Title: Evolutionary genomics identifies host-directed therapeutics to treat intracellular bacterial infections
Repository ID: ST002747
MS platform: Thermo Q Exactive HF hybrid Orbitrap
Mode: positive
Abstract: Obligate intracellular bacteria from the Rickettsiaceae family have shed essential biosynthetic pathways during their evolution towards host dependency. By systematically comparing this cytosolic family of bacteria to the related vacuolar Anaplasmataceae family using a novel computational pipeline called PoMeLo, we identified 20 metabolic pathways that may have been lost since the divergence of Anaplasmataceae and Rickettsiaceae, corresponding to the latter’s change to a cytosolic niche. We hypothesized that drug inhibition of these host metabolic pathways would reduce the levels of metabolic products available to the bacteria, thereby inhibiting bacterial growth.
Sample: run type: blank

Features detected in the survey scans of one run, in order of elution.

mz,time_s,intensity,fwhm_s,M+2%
214.035,460,9.8e4,3,-
420.884,460,8.1e4,12,-
234.062,460,6.4e5,13,-
442.050,460,9.3e4,10,-
302.049,461,3.9e5,11,-
306.075,461,1.2e5,11,-
370.037,461,3.0e5,10,-
506.012,461,1.8e5,8,-
295.942,461,8.0e4,8,-
88.076,462,9.7e5,8,-
132.102,462,4.7e5,8,-
95.049,462,3.6e5,5,-
104.071,462,2.4e5,5,-
573.999,462,1.3e5,8,-
95.060,462,1.2e5,27,-
166.128,462,1.1e5,8,-
374.062,462,8.5e4,5,-
80.131,462,7.8e5,9,-
197.167,462,9.2e4,7,-
73.065,462,8.8e4,29,-
438.024,463,2.5e5,10,-
105.042,463,2.2e5,3,-
83.060,463,4.6e5,14,-
187.113,463,4.2e5,6,-
218.151,463,2.3e5,9,-
189.092,463,2.1e5,9,-
125.130,463,1.3e5,9,-
641.986,463,1.2e5,7,-
668.869,463,1.1e5,5,-
157.083,463,9.2e4,11,-
180.102,463,8.1e4,8,-
184.094,463,7.6e4,6,-
510.037,463,7.6e4,9,-
498.901,463,1.1e6,8,-
770.851,463,2.8e5,5,-
140.068,463,2.0e5,9,-
709.973,463,8.6e4,8,-
838.838,464,2.1e5,6,-
736.856,464,1.1e5,4,-
214.031,464,1.8e5,13,-
804.843,464,7.6e4,5,-
236.071,465,6.1e5,10,-
702.863,465,4.1e5,6,-
214.069,465,1.1e5,15,-
566.888,465,8.0e5,7,-
634.876,465,5.3e5,6,-
164.125,465,1.0e5,9,-
202.098,465,1.0e5,8,-
116.071,465,7.6e5,11,-
436.879,465,1.3e5,12,-
147.121,465,1.3e5,3,-
205.068,465,1.1e5,7,-
139.048,465,1.0e5,9,-
499.904,465,9.4e4,8,-
88.076,466,7.2e5,15,-
185.115,466,1.6e5,8,-
96.044,466,1.5e5,103,-
247.032,466,1.4e5,12,-
383.007,466,1.4e5,9,-
144.102,466,1.3e5,6,-
504.866,466,1.1e5,5,-
224.128,466,1.1e5,9,-
143.081,466,9.5e4,5,-
197.168,466,8.8e4,4,-
518.982,466,8.5e4,8,-
488.872,466,7.5e4,10,-
315.020,466,1.4e5,11,-
450.995,467,1.3e5,8,-
322.887,467,1.2e5,6,-
300.905,467,2.6e5,8,-
165.124,467,1.5e5,3,-
440.869,467,9.4e4,13,-
352.897,467,8.8e4,5,-
254.899,467,8.3e4,5,-
368.892,468,1.9e5,12,-
372.881,468,1.7e5,7,-
178.075,468,1.9e5,5,-
155.087,468,1.7e5,5,-
165.991,468,1.2e5,7,-
157.096,468,1.1e5,5,-
196.118,468,8.0e4,23,-
179.045,468,2.2e5,13,-
158.089,468,1.1e5,5,-
133.982,468,8.9e4,4,-
95.049,469,4.9e5,8,-
226.186,469,1.2e5,3,-
184.058,470,6.2e5,11,-
232.917,470,2.9e5,5,-
139.123,470,1.4e5,7,-
111.092,470,1.3e5,23,-
162.907,470,9.9e4,5,-
354.021,470,8.6e4,3,-
164.930,470,1.1e6,5,-
304.894,470,2.3e5,7,-
197.168,470,9.4e4,10,-
250.178,470,7.8e4,17,-
142.948,471,1.2e6,12,-
262.907,471,2.9e5,10,-
284.889,471,1.1e5,3,-
80.948,471,1.3e5,5,-
